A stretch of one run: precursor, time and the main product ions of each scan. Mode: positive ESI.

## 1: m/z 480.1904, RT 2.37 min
202.0832 20
212.0715 23
230.0639 15
246.1267 16
251.1268 17
260.0862 15
260.1236 15
272.1253 32
276.1180 15
290.1414 100
291.1448 18
293.1222 57
318.1416 18
336.1505 41
341.0822 16
378.1532 25
379.1559 23
480.1961 37

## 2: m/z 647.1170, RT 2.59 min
245.0808 13
293.0689 16
311.0786 37
319.0469 16
337.0578 100
338.0607 19
355.0690 66
361.0559 30
379.0703 80
380.0726 16
403.0699 21
421.0787 20
463.0981 15
481.1006 35
482.1087 11
509.0970 43
527.1029 11
569.1025 83

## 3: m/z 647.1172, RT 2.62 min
245.0805 19
293.0693 28
311.0793 31
319.0552 17
337.0605 100
355.0703 68
361.0601 20
379.0717 87
380.0679 13
397.0769 15
403.0730 27
404.0756 15
421.0804 18
463.0939 20
481.1072 36
509.1013 44
527.1093 21
569.1078 60

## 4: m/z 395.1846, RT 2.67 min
164.0493 3
167.0674 4
174.0326 3
175.0633 4
179.0711 4
192.0414 5
193.0479 7
195.0636 3
207.0662 45
208.0696 6
215.0195 2
215.0822 5
222.0690 5
236.0913 100
237.0939 6
264.0872 8
270.1368 2
278.1384 10

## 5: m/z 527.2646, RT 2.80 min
81.0691 24
129.0748 10
156.1133 12
165.0583 15
189.1214 16
191.0398 12
193.0094 13
197.1335 11
214.1906 10
215.0098 10
256.0731 12
275.1236 100
298.1592 13
335.0413 12
355.0652 18
356.0753 11
364.1205 11
440.2387 10

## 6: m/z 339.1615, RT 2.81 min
166.0771 4
179.0871 4
181.1011 14
193.1009 13
194.1075 4
195.1184 5
207.1162 6
208.1239 7
209.0943 4
209.1310 5
221.0952 4
223.1484 7
234.1395 3
236.1178 5
237.1278 4
247.1485 3
251.1410 10
339.1595 100

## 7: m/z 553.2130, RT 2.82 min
79.0211 35
181.1009 5
209.1324 4
223.1472 6
225.0924 8
227.1051 4
237.1245 4
247.1483 4
251.1437 6
279.1376 8
295.1302 5
339.1600 100
340.1630 15
369.1680 5
397.1639 51
398.1740 5
457.1849 24
458.1975 6

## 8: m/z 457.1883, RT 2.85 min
169.1021 7
181.0983 8
182.1082 6
183.1131 7
193.1015 8
208.1267 15
209.0944 9
209.1341 11
223.1461 10
237.1271 9
251.1430 17
252.1517 8
295.1251 8
339.1601 100
340.1621 16
397.1672 43
398.1663 8
457.1857 18

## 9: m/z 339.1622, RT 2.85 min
165.0715 8
166.0780 8
179.0792 6
181.1016 18
183.1171 8
193.0963 12
194.1042 6
207.1038 10
222.1378 11
223.1441 8
232.1134 7
235.1055 7
236.1126 7
237.1259 12
247.1493 10
251.1429 11
291.9868 6
339.1619 100

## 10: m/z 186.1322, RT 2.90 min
71.0313 10
77.0324 10
78.0436 8
79.0196 100
80.0223 21
94.0233 6
95.0146 22
97.0318 15
99.0663 8
115.0572 7
143.0158 11
143.9889 8
145.0863 7
145.1084 17
152.9053 7
155.9562 10
163.1130 9
168.9900 8

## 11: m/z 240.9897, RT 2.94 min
82.0715 5
84.9008 5
84.9587 100
91.0576 13
102.9685 16
107.9435 5
116.9995 5
120.9816 12
121.9918 7
123.0483 8
132.9626 5
138.9907 5
152.9913 10
160.9156 6
162.9731 35
180.9847 33
187.9426 7
198.9970 35

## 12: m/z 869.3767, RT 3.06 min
187.1490 3
205.1589 4
218.0810 5
246.0776 24
247.0815 6
248.0892 3
264.0886 5
382.1211 4
387.2185 3
424.2532 4
434.2370 3
442.2538 3
452.2457 37
453.2485 13
470.2554 52
471.2567 11
488.2656 100
489.2690 22

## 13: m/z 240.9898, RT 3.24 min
77.0324 7
84.9351 8
84.9597 100
95.0863 10
102.9699 65
116.9695 7
118.9476 6
120.9783 6
138.9932 16
147.0442 7
148.9997 8
150.0553 7
162.9728 32
173.1307 7
180.9832 66
195.1755 7
198.9603 7
198.9968 32

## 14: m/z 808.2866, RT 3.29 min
109.0653 4
148.0988 2
170.9635 2
175.1187 3
229.0480 11
231.1112 3
321.1108 2
355.2443 5
367.1457 3
413.1671 2
422.9755 3
427.1742 100
427.2389 3
428.1732 26
439.2150 8
467.2256 4
527.1816 3
557.1752 2

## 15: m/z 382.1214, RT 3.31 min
79.0525 4
95.0486 10
105.0336 68
106.0384 4
106.0662 33
130.0282 12
134.0602 33
135.0648 9
194.9240 5
215.1959 6
220.0906 5
221.0728 5
249.0667 100
250.0661 10
265.0617 5
277.0799 6
364.1067 6
382.1201 31

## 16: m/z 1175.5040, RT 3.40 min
479.2054 14
480.2091 4
539.2272 8
599.2489 100
600.2525 28
601.2595 4

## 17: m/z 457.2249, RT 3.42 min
155.0867 16
157.1033 23
169.1006 19
170.1099 20
171.1213 20
195.1128 14
213.1284 24
223.1117 17
227.1767 24
237.1650 19
241.1219 100
309.1880 15
337.1813 20
343.1597 33
355.1949 17
385.1990 27
439.2197 14
457.2231 14

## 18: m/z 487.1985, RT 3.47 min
95.0851 20
137.0956 20
145.0643 43
146.0707 13
165.0898 33
173.0605 26
199.1107 10
201.0549 34
217.0871 12
223.1482 10
235.1097 10
240.0765 13
293.1522 15
303.0896 17
339.1586 100
340.1601 21
469.1889 24
487.1972 42

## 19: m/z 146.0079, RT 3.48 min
70.9393 31
86.0017 20
86.0471 40
86.9921 22
87.0700 27
95.0090 51
96.0124 16
99.0068 29
104.0117 63
105.0020 28
106.9737 60
107.9903 25
108.9607 35
109.0849 45
116.0065 100
119.0081 23
126.9290 28
136.9353 25

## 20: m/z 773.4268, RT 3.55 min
137.1338 7
149.1338 6
189.1638 8
269.0799 34
270.0834 8
297.0753 100
298.0807 16
325.0696 9
349.1085 8
387.2192 11
475.2523 20
485.2400 9
493.2630 6
503.2464 34
504.2535 15
521.2552 6
709.4061 6
773.4265 100

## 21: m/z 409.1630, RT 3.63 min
79.0165 3
120.0438 11
165.0553 48
195.0242 5
207.0607 4
209.1718 4
229.0472 7
230.0515 3
235.0626 5
247.0626 3
253.0782 4
289.1076 22
290.1173 3
307.1104 6
311.8068 4
349.1283 4
365.1872 4
409.1618 100

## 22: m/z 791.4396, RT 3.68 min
281.0815 11
297.0763 21
307.0598 50
309.0747 10
325.0724 26
387.2167 16
487.2456 18
503.2421 17
513.2281 38
514.2354 10
531.2408 37
532.2417 11
549.2504 27
719.3970 9
737.4114 10
755.4291 15
773.4297 100
774.4315 48

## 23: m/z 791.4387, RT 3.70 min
187.1476 15
281.0812 15
297.0749 31
307.0601 61
308.0658 10
325.0711 35
387.2187 20
487.2538 22
503.2422 17
513.2345 34
514.2385 12
531.2415 37
532.2431 13
549.2497 31
737.4096 15
755.4126 20
773.4283 100
774.4339 49

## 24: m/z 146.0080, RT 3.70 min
72.9371 32
88.9674 15
95.0111 100
95.9991 23
96.0446 14
102.9552 10
106.9241 6
115.9790 13
116.0072 35
117.0568 11
120.9662 13
126.9660 18
134.9221 28

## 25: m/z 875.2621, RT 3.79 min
257.0845 21
433.1596 18
435.0727 20
435.1081 18
477.1509 22
501.1192 40
529.1494 22
531.1578 26
547.1569 22
549.1852 25
557.1518 20
575.1547 54
593.1598 19
617.1696 43
635.1763 100
636.1859 28
653.1943 23
695.1976 21

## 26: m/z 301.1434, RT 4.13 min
151.9617 6
154.9465 6
155.0213 5
195.0645 11
223.9403 5
241.9366 6
245.0488 8
245.0836 5
269.1513 8
301.1430 100

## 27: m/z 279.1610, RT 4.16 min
95.0510 5
107.0872 5
121.0321 26
148.9973 4
149.0238 100
150.0260 12
152.9656 3
161.1368 8
167.0307 2
177.2267 2
203.0855 3
205.0787 4
207.0201 6

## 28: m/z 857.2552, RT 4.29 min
85.0624 19
501.1154 18
503.1669 14
531.1724 13
547.1650 17
557.1445 17
575.1560 37
576.1603 11
593.1614 16
617.1673 93
618.1741 30
635.1774 100
636.1814 20
653.1917 13
677.1902 61
678.1877 12
695.1995 13
737.2075 33

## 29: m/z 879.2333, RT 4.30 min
85.0646 2
515.0954 3
533.1048 3
571.1502 3
657.1597 5
658.1702 3
675.1586 3
675.1957 2
689.1840 3
699.1608 3
717.1811 6
718.1764 2
759.1930 5
777.2025 18
778.2034 4
819.2118 12
820.2342 2
879.2321 100

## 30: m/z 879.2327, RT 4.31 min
359.0742 4
385.1025 3
447.0975 3
515.1006 6
551.1437 3
569.1473 4
587.1585 5
598.1364 4
629.1786 3
689.1937 4
717.1848 6
759.1955 4
760.2021 3
777.1985 12
778.1950 5
819.2147 8
820.2114 4
879.2305 100

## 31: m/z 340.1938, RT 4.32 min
199.0728 6
212.0701 4
213.0901 16
215.0999 3
229.1227 4
238.0855 5
240.1064 7
241.0915 6
242.0766 5
251.0865 4
254.1096 6
268.0938 7
282.1139 6
297.1343 8
298.1362 4
310.1434 8
311.1476 18
340.1910 100

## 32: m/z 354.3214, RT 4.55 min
75.0170 11
76.0727 11
77.0029 19
79.0209 100
85.0458 18
94.0722 11
95.0118 14
97.0450 21
108.9525 11
111.0500 20
113.0313 20
117.0690 12
127.0935 15
135.0824 14
217.9181 13
313.2998 45
331.3122 40
349.3111 22

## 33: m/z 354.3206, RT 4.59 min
77.0041 27
79.0217 45
93.0379 29
95.0168 31
97.0247 12
103.0570 12
113.0252 22
117.0758 24
143.0854 14
149.0901 13
155.9685 23
156.9283 14
295.2809 26
313.2925 100
314.2888 27
331.3031 29
337.2931 12
349.3178 15

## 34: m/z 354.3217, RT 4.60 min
77.0410 24
78.9185 21
79.0191 100
91.0550 35
95.0161 71
99.0628 26
115.0104 22
117.0734 61
125.1340 18
131.0899 36
132.0959 20
150.9000 20
167.9683 20
267.2515 20
280.8425 24
295.2833 28
299.0621 22
331.3007 72

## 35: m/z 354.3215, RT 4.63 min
75.0249 10
77.0036 10
77.0427 16
79.0195 100
82.9972 10
85.0437 14
95.0154 12
97.0305 18
99.0645 14
111.0523 13
115.0581 28
117.0723 22
121.0713 17
135.0817 12
147.0851 17
314.2875 16
331.3042 51
332.3086 22

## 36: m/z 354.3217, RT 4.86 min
75.0259 28
77.0019 20
79.0202 100
95.0165 20
99.0605 22
103.0572 41
111.0511 20
113.0806 18
115.0586 20
117.0721 30
131.0888 58
145.1081 21
163.0237 20
263.2427 21
295.2781 47
313.2945 76
331.3109 31
332.3060 18

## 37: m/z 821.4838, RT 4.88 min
214.0225 1
229.0468 43
230.0499 3
411.1769 2
563.3120 2
581.3110 46
582.3155 15
583.3169 2
608.3314 1
615.4271 1
821.4836 100

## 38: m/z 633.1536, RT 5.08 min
227.0364 1
288.0114 1
357.0667 1
359.0677 1
633.1523 100

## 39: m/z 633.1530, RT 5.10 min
73.0496 1
225.0419 1
226.0396 1
228.0329 1
253.0475 1
301.0721 1
357.0707 1
432.0934 1
633.1535 100

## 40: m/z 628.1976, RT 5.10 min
73.0457 25
91.0582 32
167.0571 15
223.0632 61
225.0434 88
226.0426 14
266.9982 18
281.0528 17
285.0112 47
286.0149 17
299.0612 99
300.0629 27
355.0703 100
356.0711 19
359.0277 24
371.1007 71
372.1066 15
429.0950 14

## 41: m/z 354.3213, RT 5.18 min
75.0271 19
77.0417 17
79.0220 100
83.0852 33
91.0535 34
93.0366 25
95.0166 17
97.0414 34
99.0637 22
113.0817 20
115.0595 20
117.0720 36
135.0846 42
145.1126 24
146.9970 17
209.1586 26
313.2908 53
331.2983 28

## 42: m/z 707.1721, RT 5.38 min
225.0442 1
285.0186 1
287.0053 1
299.0612 1
300.0663 1
301.0606 1
303.0620 1
305.0122 1
374.1039 1
707.1722 100

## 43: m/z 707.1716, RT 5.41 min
73.0486 1
102.0620 1
157.0122 1
158.0192 1
191.9027 1
223.0530 1
225.0534 1
226.0674 1
287.0138 1
301.0602 2
343.0227 1
357.0712 1
358.0703 2
361.0371 1
447.1157 1
497.5790 1
588.3983 1
707.1717 100

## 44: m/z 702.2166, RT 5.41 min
73.0466 20
91.0566 44
167.0546 29
171.0146 24
223.0638 43
225.0415 63
266.9950 20
283.0350 23
285.0126 27
286.0128 18
297.0862 16
299.0612 100
300.0631 28
301.0490 18
355.0716 68
356.0767 33
371.1016 79
429.0862 69

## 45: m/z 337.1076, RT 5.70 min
82.8771 5
83.0833 7
91.0559 9
114.9495 9
138.0298 6
142.1205 4
169.9979 8
170.1551 8
205.9225 6
215.8615 5
232.9963 4
321.3117 9
337.1040 100

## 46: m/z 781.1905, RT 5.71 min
73.0453 1
91.0580 1
197.0122 1
224.0643 1
225.0454 1
227.0415 1
287.0084 1
299.0639 1
300.0599 1
301.0643 2
302.0621 1
356.0552 1
357.0660 2
358.0690 1
359.0352 1
373.1017 1
641.4745 1
781.1895 100

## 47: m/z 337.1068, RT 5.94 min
86.0984 22
109.0870 5
111.1170 27
170.9517 8
178.1217 11
212.9557 8
230.9740 10
234.2476 8
278.2104 14
279.1185 6
294.3091 11
303.3022 12
337.1024 100

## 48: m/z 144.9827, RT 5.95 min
71.0895 3
90.9351 3
98.9514 4
103.9584 12
118.9679 3
121.8652 2
121.9651 100
122.9659 6
131.9583 25

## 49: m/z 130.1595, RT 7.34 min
116.9684 11
130.1594 100

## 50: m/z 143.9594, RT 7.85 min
76.9332 8
78.9387 4
78.9980 7
80.9933 8
84.9606 6
93.9541 21
94.9418 8
95.9509 7
98.9471 7
98.9636 8
102.9566 8
103.9472 10
113.9479 5
116.9726 100
120.9644 9
121.9668 73
126.9717 13
131.9612 5

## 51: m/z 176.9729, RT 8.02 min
72.9371 25
79.0219 15
86.0015 27
86.9934 23
88.0036 19
90.9481 29
91.0599 19
95.0102 100
96.0080 45
104.0155 71
105.0112 18
108.9973 21
116.0049 30
117.0024 18
117.9385 15
118.0012 32
125.0125 18
128.9512 20

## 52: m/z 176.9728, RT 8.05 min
72.9380 18
76.9992 17
86.0024 44
95.0073 93
95.9958 18
96.9995 20
98.9899 14
104.0153 100
108.9944 20
116.0050 41
117.0139 19
118.0035 41
118.9950 15
125.0090 20
126.0107 27
146.0066 24
147.0061 14
153.0063 14

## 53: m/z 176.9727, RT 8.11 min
72.9377 17
79.0199 17
86.0047 42
87.0050 28
87.9108 13
87.9990 18
91.0568 19
95.0095 100
96.0083 85
97.0079 14
104.0155 49
105.0128 30
116.0053 45
117.0057 23
125.0128 29
132.9616 19
138.9575 14
146.0084 25

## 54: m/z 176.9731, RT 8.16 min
86.0039 20
87.0044 8
88.9967 11
90.9486 17
95.0093 100
95.0455 10
96.0024 29
97.0029 39
104.0139 56
105.0123 15
107.0008 8
116.0027 8
118.0025 7
125.0080 7
125.9639 8
132.9596 13
147.0181 11
174.9864 8

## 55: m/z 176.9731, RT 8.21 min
76.9995 6
86.0056 14
86.9924 19
87.9947 7
91.0538 27
95.0088 100
96.0056 37
97.0047 11
100.0764 6
104.0139 45
116.0102 19
116.9990 15
120.9630 7
125.0101 14
126.0006 7
147.0049 6
148.9813 7
156.9620 6

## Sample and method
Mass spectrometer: Maxis II HD Bruker q-TOF
This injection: run type: standard
Dataset: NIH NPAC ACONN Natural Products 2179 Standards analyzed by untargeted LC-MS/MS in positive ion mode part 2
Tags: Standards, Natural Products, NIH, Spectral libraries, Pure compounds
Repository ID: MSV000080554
